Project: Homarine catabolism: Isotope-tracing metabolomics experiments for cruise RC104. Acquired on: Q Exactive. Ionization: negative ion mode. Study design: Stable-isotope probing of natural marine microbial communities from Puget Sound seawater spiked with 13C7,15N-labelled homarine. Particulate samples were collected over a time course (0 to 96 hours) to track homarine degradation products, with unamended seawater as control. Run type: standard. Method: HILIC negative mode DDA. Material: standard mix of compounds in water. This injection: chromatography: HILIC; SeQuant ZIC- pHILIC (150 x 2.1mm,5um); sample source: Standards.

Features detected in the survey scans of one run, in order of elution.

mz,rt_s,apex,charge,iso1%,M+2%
198.954,137,1.1e4,-,-,-
188.939,139,4.1e4,-,-,-
241.073,139,3.3e4,-,-,-
204.913,140,1.8e4,-,-,-
474.286,140,1.2e4,-,-,-
334.114,141,6.2e4,-,-,-
105.935,141,4.1e4,-,-,-
136.050,141,2.9e4,-,-,-
65.997,141,1.9e4,-,-,-
96.934,141,1.7e4,-,-,-
87.007,141,1.6e4,-,-,-
159.102,141,9.9e3,-,-,-
154.993,143,6.4e4,-,-,-
265.157,143,1.5e4,-,-,-
98.933,143,9.9e3,-,-,-
171.067,144,6.3e4,-,-,-
110.035,144,6.3e4,-,-,-
157.051,144,5.5e4,-,-,-
137.035,144,5.0e4,-,-,-
149.046,144,5.0e4,-,-,-
159.067,144,4.9e4,-,-,-
138.066,144,4.9e4,-,-,-
97.039,144,4.7e4,-,-,-
111.019,144,4.5e4,-,-,-
94.029,144,4.1e4,-,-,-
66.008,144,3.9e4,-,-,-
93.008,144,3.8e4,-,-,-
125.034,144,3.8e4,-,-,-
112.039,144,3.7e4,-,-,-
96.055,144,3.5e4,-,-,-
134.071,144,3.1e4,-,-,-
123.019,144,2.8e4,-,-,-
113.034,144,2.6e4,-,-,-
61.998,144,2.5e4,-,-,-
173.082,144,2.3e4,-,-,-
154.946,144,1.3e4,-,-,-
229.044,146,2.8e4,-,-,-
170.081,146,2.6e4,-,-,-
117.055,146,2.5e4,-,-,-
145.063,146,2.2e4,-,-,-
184.046,146,1.9e4,-,-,-
96.959,146,1.9e4,-,-,-
211.067,146,1.7e4,-,-,-
128.034,146,1.5e4,-,-,-
101.034,146,1.4e4,-,-,-
114.901,146,1.1e4,-,-,-
211.787,146,1.1e4,-,-,-
140.965,147,4.0e4,-,-,-
206.040,147,3.3e4,-,-,-
129.055,147,1.6e4,-,-,-
212.027,148,1.4e4,-,-,-
147.019,148,9.9e3,-,-,-
215.082,149,1.8e4,-,-,-
124.000,149,1.6e4,-,-,-
94.992,149,1.5e4,-,-,-
222.157,149,1.0e4,-,-,-
157.011,151,1.7e4,-,-,-
143.915,151,1.2e4,-,-,-
125.898,152,2.1e4,-,-,-
182.012,152,1.9e4,-,-,-
212.239,152,1.8e4,-,-,-
107.049,152,1.6e4,-,-,-
78.966,152,1.1e4,-,-,-
181.002,153,1.8e4,-,-,-
194.905,154,3.8e4,-,-,-
212.132,154,2.8e4,-,-,-
290.068,154,1.4e4,-,-,-
123.901,156,5.6e4,-,-,-
188.056,156,2.8e4,-,-,-
76.990,156,1.8e4,-,-,-
474.286,156,1.0e4,-,-,-
124.010,157,5.5e4,-,-,-
158.007,157,5.1e4,-,-,-
269.013,157,4.7e4,-,-,-
211.280,157,3.5e4,-,-,-
99.925,157,1.9e4,-,-,-
228.976,157,1.9e4,-,-,-
115.039,157,1.9e4,-,-,-
75.993,157,1.3e4,-,-,-
81.952,157,1.1e4,-,-,-
207.989,158,4.3e4,-,-,-
296.977,158,2.4e4,-,-,-
66.008,158,2.0e4,-,-,-
147.067,158,1.6e4,-,-,-
163.004,160,3.9e4,-,-,-
334.100,160,1.4e4,-,-,-
206.994,160,1.4e4,-,-,-
235.953,161,2.2e4,-,-,-
215.993,161,1.8e4,-,-,-
103.039,161,1.4e4,-,-,-
109.028,162,2.2e4,-,-,-
61.019,162,2.2e4,-,-,-
61.026,162,2.1e4,-,-,-
212.026,162,1.7e4,-,-,-
96.934,163,1.4e4,-,-,-
118.926,163,1.2e4,-,-,-
268.969,166,2.3e4,-,-,-
61.987,167,2.4e4,-,-,-
181.002,169,1.1e4,-,-,-
153.981,170,5.2e4,-,-,-
